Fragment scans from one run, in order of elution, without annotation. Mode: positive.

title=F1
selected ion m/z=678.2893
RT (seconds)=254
m/z|Abund
678.291|75
456.725|5
359.100|19
147.091|100
$$$$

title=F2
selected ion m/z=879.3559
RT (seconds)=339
m/z|Abund
879.360|100
868.367|11
526.141|11
289.152|5
175.108|6
$$$$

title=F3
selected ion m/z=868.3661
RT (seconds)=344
m/z|Abund
868.368|100
289.150|13
175.108|16
72.080|5
$$$$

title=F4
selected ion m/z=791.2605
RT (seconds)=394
m/z|Abund
425.138|68
367.132|26
335.106|25
220.043|8
217.063|22
176.070|10
160.042|100
$$$$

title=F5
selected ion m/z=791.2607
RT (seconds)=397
m/z|Abund
425.138|74
367.133|24
335.106|22
217.064|21
176.070|8
160.042|100
114.036|4
$$$$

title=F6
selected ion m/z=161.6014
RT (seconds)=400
m/z|Abund
160.042|71
114.037|100
110.060|5
87.026|20
$$$$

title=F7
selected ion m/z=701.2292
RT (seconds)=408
m/z|Abund
367.132|100
335.105|21
234.058|5
220.042|11
217.063|25
208.097|8
176.070|5
160.042|79
114.037|4
90.054|7
$$$$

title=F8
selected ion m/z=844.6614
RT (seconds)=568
m/z|Abund
844.663|100
430.241|37
215.139|9
187.144|10
129.101|5
120.080|27
$$$$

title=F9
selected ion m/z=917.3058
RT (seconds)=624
m/z|Abund
917.306|100
315.130|6
244.093|4
223.021|14
183.077|4
86.096|22
$$$$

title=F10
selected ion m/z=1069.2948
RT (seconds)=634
m/z|Abund
441.163|65
329.183|35
312.119|83
288.154|44
241.082|58
216.098|100
201.123|65
173.128|64
120.080|92
86.096|66
72.080|27
$$$$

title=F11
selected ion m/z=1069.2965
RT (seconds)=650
m/z|Abund
441.161|52
379.162|34
312.119|62
288.155|57
276.135|30
241.082|53
216.097|89
201.123|51
173.127|54
120.080|100
102.054|40
86.095|50
72.080|29
$$$$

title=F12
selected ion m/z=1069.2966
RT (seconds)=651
m/z|Abund
482.308|27
441.162|62
379.159|41
329.181|30
312.119|76
288.155|66
276.134|31
259.092|50
216.098|81
201.123|74
173.127|66
120.080|100
86.096|63
84.044|27
$$$$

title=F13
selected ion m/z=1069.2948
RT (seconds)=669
m/z|Abund
441.163|50
312.119|67
288.155|46
259.092|62
241.083|52
216.097|95
173.128|60
120.080|100
86.096|62
$$$$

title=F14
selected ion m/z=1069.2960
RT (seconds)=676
m/z|Abund
441.164|51
312.118|76
288.157|55
241.080|44
216.098|82
184.073|62
173.128|62
120.080|100
86.097|48
72.080|39
$$$$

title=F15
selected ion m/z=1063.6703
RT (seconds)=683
m/z|Abund
1063.672|89
544.340|55
520.340|50
184.073|100
104.107|76
$$$$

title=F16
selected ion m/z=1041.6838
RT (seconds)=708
m/z|Abund
1041.687|94
1039.669|6
546.355|48
518.321|5
496.339|60
478.331|5
184.073|100
104.107|82
$$$$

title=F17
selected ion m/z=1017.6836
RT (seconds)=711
m/z|Abund
1017.686|31
522.356|7
496.339|19
184.073|100
104.107|20
$$$$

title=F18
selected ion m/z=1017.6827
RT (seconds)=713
m/z|Abund
1017.686|33
522.355|5
496.340|17
184.073|100
104.106|20
$$$$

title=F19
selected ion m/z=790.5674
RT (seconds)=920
m/z|Abund
790.570|10
184.073|100
86.096|5
$$$$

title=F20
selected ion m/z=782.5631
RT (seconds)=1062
m/z|Abund
782.567|30
780.591|4
184.073|100
86.096|9
$$$$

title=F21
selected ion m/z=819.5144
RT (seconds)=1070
m/z|Abund
429.239|100
184.073|82
86.096|4
$$$$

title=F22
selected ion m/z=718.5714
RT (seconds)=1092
m/z|Abund
718.571|14
184.073|100
86.096|3
$$$$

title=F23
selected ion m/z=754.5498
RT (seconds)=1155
m/z|Abund
184.073|100
86.096|12
$$$$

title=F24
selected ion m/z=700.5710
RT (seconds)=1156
m/z|Abund
682.559|4
264.268|17
184.073|100
86.096|4
$$$$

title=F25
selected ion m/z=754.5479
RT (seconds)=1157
m/z|Abund
754.538|22
725.554|6
551.502|4
184.073|100
86.096|11
$$$$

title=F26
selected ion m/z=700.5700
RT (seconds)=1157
m/z|Abund
682.560|4
264.268|16
184.073|100
86.096|5
$$$$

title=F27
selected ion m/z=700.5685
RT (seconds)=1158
m/z|Abund
682.560|3
264.268|15
184.073|100
124.999|3
86.096|4
$$$$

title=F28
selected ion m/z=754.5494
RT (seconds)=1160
m/z|Abund
542.492|4
184.073|100
86.096|12
$$$$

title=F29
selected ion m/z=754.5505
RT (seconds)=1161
m/z|Abund
725.557|7
551.501|4
184.073|100
86.096|13
$$$$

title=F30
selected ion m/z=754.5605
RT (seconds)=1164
m/z|Abund
725.554|7
573.483|4
184.073|100
$$$$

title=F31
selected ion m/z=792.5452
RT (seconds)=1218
m/z|Abund
790.535|15
649.517|15
184.073|100
124.999|4
119.085|3
95.085|4
86.096|5
$$$$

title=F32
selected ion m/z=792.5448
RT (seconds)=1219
m/z|Abund
790.537|15
649.516|14
184.073|100
95.085|4
86.096|4
$$$$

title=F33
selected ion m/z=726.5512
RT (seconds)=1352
m/z|Abund
685.433|100
542.488|9
146.981|14
86.096|5
$$$$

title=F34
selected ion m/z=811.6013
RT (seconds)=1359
m/z|Abund
808.578|13
184.073|100
86.096|14
$$$$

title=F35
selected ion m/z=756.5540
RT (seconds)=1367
m/z|Abund
756.554|13
184.073|100
86.096|4
$$$$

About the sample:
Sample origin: Mus musculus
Mass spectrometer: impact II
Preparation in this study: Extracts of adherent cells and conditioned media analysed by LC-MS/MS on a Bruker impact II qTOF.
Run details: treatment: exposed to B. thailandensis; strain: LA-4; material: cells; time: 3 h post exposure
Project: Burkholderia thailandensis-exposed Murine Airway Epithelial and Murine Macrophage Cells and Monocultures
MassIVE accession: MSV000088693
